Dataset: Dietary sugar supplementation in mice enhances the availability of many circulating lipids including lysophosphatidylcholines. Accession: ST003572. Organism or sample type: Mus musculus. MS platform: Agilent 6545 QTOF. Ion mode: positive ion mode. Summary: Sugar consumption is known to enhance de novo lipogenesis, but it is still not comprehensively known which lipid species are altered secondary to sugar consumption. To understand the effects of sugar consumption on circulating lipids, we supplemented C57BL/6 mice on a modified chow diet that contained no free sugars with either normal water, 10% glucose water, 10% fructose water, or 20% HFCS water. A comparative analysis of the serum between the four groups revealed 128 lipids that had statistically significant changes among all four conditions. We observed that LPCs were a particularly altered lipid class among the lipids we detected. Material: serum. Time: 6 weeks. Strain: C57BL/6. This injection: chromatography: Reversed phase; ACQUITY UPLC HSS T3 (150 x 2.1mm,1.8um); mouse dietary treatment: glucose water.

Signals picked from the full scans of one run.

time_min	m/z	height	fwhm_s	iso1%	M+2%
10.20	283.3	3.3e3	11	-	-
10.22	396.9	2.0e3	52	-	-
10.23	282.3	1.7e4	11	-	-
10.23	304.3	3.4e3	8	-	-
10.24	199.0	4.7e3	50	-	-
10.24	418.9	2.0e3	180	-	-
10.25	284.3	7.9e3	6	18	-
10.27	256.3	2.6e3	11	-	-
10.52	681.5	1.8e3	7	32	-
10.59	310.3	1.1e4	7	24	-
10.62	659.5	2.0e3	7	45	-
10.74	637.5	2.2e3	7	-	-
10.81	615.5	2.5e3	6	43	-
10.89	593.4	2.5e3	7	22	-
10.98	310.3	4.0e3	8	26	-
11.01	571.4	2.2e3	7	-	-
11.03	298.3	2.1e3	6	28	-
11.03	468.4	1.8e4	7	28	-
11.11	549.4	2.2e3	7	23	-
11.60	458.4	1.8e3	7	30	-
11.61	413.3	1.8e3	6	27	-
11.84	393.3	4.5e3	6	24	-
11.86	371.3	4.5e3	6	23	-
11.86	458.4	1.8e3	6	41	-
12.30	417.2	2.9e3	6	22	-
12.32	724.4	5.6e3	2	-	-
12.34	711.4	2.1e3	3	-	-
12.36	659.3	6.5e3	7	30	14
12.37	708.4	3.2e5	6	37	6
12.37	621.3	8.8e4	5	30	5
12.38	722.4	2.1e5	5	36	6
12.38	638.3	1.0e5	5	27	5
12.38	736.4	1.3e4	5	39	10
12.38	665.4	7.2e3	6	37	8
12.38	1263.6	3.5e3	4	67	26
12.38	694.4	3.1e3	6	39	-
12.39	643.3	4.5e4	6	29	5
12.39	660.3	2.5e3	7	-	-
12.51	541.4	2.2e3	7	24	-
12.54	540.4	7.1e3	6	-	-
12.69	312.3	2.4e4	5	19	3
12.70	282.3	1.1e4	10	18	12
12.70	334.3	6.7e3	4	25	-
12.70	220.9	4.0e3	30	-	-
12.71	304.3	4.0e3	6	21	10
12.71	256.3	2.0e3	10	16	-
12.76	382.4	3.0e3	9	-	-
12.77	360.3	3.9e4	6	20	3
12.78	697.7	6.6e3	8	48	13
12.78	619.6	3.5e3	9	41	16
12.80	338.3	5.1e5	3	-	-
12.83	321.3	7.7e3	7	20	-
12.83	226.2	2.0e3	7	-	-
12.83	198.2	1.9e3	7	17	-
12.83	338.3	6.2e5	4	22	2
12.83	675.7	3.0e5	6	42	8
12.84	303.3	1.9e3	7	27	-
12.84	212.2	1.8e3	6	-	-
13.20	321.3	2.5e3	6	-	-
13.21	675.7	3.4e4	5	42	9
13.21	338.3	1.8e5	7	18	2
13.21	360.3	4.5e3	7	-	-
13.22	697.7	1.9e3	6	43	-
13.29	642.4	5.3e3	6	39	11
13.31	712.5	3.7e3	6	46	13
14.19	801.6	1.2e4	6	44	12
14.21	822.5	6.6e3	6	54	-
14.44	701.6	2.0e3	7	42	-
14.58	804.6	2.7e3	5	54	-
14.67	804.6	1.9e3	7	-	-
14.68	242.9	1.9e3	283	-	-
14.76	881.5	1.9e3	6	49	-
14.76	876.6	1.7e3	6	47	-
14.82	340.4	6.1e4	5	22	3
14.82	679.7	6.1e3	4	47	14
14.82	705.7	2.4e3	4	47	-
14.83	366.4	1.3e4	6	25	-
14.89	568.5	4.3e3	5	30	10
14.95	429.4	3.4e3	6	32	-
14.95	522.5	2.0e3	5	39	-
14.96	830.6	1.8e3	15	-	-
14.97	740.5	4.0e3	5	45	13
14.97	780.6	1.8e3	9	-	-
14.98	670.5	3.3e3	5	39	12
15.18	756.6	5.0e3	12	46	15
15.19	366.4	3.3e3	6	29	-
15.26	780.6	1.5e4	6	40	11
15.28	806.6	5.2e3	7	46	-
15.28	802.5	1.9e3	7	60	-
15.50	782.6	4.4e3	10	49	13
15.68	756.6	2.1e3	11	44	-
15.74	725.6	6.2e3	5	39	10
15.77	703.6	2.7e4	6	34	9
15.82	806.6	1.4e6	7	49	13
15.82	1612.1	1.7e4	5	109	-
15.82	1634.1	4.7e3	6	136	-
15.82	1231.8	4.2e3	6	42	-
15.82	1231.3	2.7e3	6	113	29
15.84	829.1	4.6e3	10	-	-
15.85	828.6	1.1e5	10	44	9
15.85	844.5	5.1e3	12	50	-
15.85	1004.5	2.7e3	11	-	-
15.86	832.6	5.0e3	2	-	-
15.86	896.5	4.8e3	12	50	14
15.90	913.5	2.4e3	15	-	-
15.95	832.6	8.8e4	3	-	-
15.98	832.6	1.1e5	4	45	9
15.98	854.6	1.7e4	7	46	11
16.08	628.5	7.7e3	2	-	-
16.08	931.5	2.2e3	5	54	-
16.09	832.6	8.8e4	3	-	-
16.09	729.6	2.3e3	4	44	-
16.10	732.6	2.7e4	5	37	8
16.10	909.5	2.2e4	6	43	12
16.10	805.6	2.4e3	2	-	-
16.11	974.7	3.1e3	5	56	23
16.12	905.6	2.7e4	6	22	5
16.12	889.6	3.6e3	6	-	-
16.13	627.5	5.2e4	6	38	7
16.13	786.6	1.9e3	3	18	-
16.14	904.6	6.5e4	6	-	-
16.14	887.6	3.2e4	6	45	-
16.16	782.6	1.3e6	6	46	11
16.16	764.5	3.0e3	6	56	18
16.18	805.6	1.5e4	3	-	-
16.18	1564.1	1.4e4	4	98	-
16.22	804.6	6.7e4	5	39	-
16.22	820.5	3.6e3	6	55	21
16.22	805.1	2.5e3	5	-	-
16.23	872.5	3.2e3	6	50	14
16.29	830.6	1.0e4	7	44	-
16.32	758.6	6.0e5	2	-	-
16.32	722.6	4.0e3	3	47	-
16.33	808.6	1.3e5	8	42	8
16.35	700.6	5.4e3	5	45	14
16.37	770.1	1.8e3	7	19	-
16.37	758.6	1.3e6	7	43	11
16.37	797.5	1.8e3	12	-	-
16.38	1516.1	1.5e4	5	89	-
16.38	1159.8	3.3e3	7	39	-
16.38	1159.3	2.2e3	6	116	-
16.38	769.6	2.2e3	7	47	-
16.39	1538.1	4.8e3	6	104	-
16.39	956.5	2.4e3	10	44	16
16.41	780.6	9.5e4	10	37	-
16.41	848.5	4.9e3	13	48	14
16.41	781.1	4.2e3	9	22	-
16.42	796.5	4.4e3	13	-	-
16.47	865.5	2.3e3	18	47	-
16.52	784.6	2.5e5	3	-	-
16.56	821.6	2.4e3	6	40	-
16.56	889.6	2.0e3	2	65	-
16.57	740.5	4.9e3	5	43	12
16.57	822.5	3.1e3	6	46	23
16.57	790.6	2.5e3	14	51	-
16.58	784.6	5.6e5	11	50	10
16.58	806.6	1.4e5	5	40	-
16.58	761.6	5.2e3	8	14	-
16.58	820.6	4.9e3	7	-	-
16.58	678.6	2.5e3	2	-	-
16.59	782.6	4.3e4	8	34	-
16.59	651.6	1.6e4	8	40	-
16.59	804.6	5.6e3	8	50	-
16.59	684.6	4.4e3	6	51	13
16.59	828.6	2.3e3	8	49	-
16.59	698.6	1.9e3	6	55	18
16.60	282.3	7.3e3	13	22	-
16.60	906.6	6.5e3	6	50	-
16.60	678.6	2.4e3	4	-	-
16.60	890.6	2.4e3	3	-	-
16.61	597.5	1.4e4	5	34	9
16.61	629.6	8.5e3	5	41	10
16.61	748.6	3.1e3	5	44	18
16.61	816.6	2.7e3	7	47	-
16.61	911.6	8.6e3	5	49	16
16.62	369.4	1.9e4	9	26	4
16.62	677.6	5.8e3	7	-	-
16.62	889.6	4.6e3	5	-	-
16.63	810.6	1.0e4	3	-	-
16.63	368.4	8.6e3	6	33	-
16.63	390.4	1.8e3	5	34	-
16.65	834.6	4.7e3	9	49	-
16.66	808.6	1.4e5	6	41	8
16.66	806.6	8.1e4	5	-	-
16.66	830.6	2.0e4	5	45	20
16.66	792.6	1.4e4	6	46	11
16.66	766.5	8.5e3	5	46	16
16.66	814.6	3.5e3	5	46	-
16.66	796.6	2.8e3	6	48	14
16.67	429.4	6.0e3	6	35	7
16.68	716.5	2.0e3	5	52	-
16.70	746.6	2.2e3	8	44	-
16.74	874.6	2.4e3	9	53	19
16.80	818.6	2.0e3	3	54	13
16.82	766.6	2.0e3	4	-	-
16.83	748.5	9.0e3	6	47	12
16.84	770.5	3.9e3	6	49	13
16.85	796.6	1.7e3	4	-	-
16.97	774.5	2.5e3	8	42	-
16.98	911.6	2.0e3	6	-	-
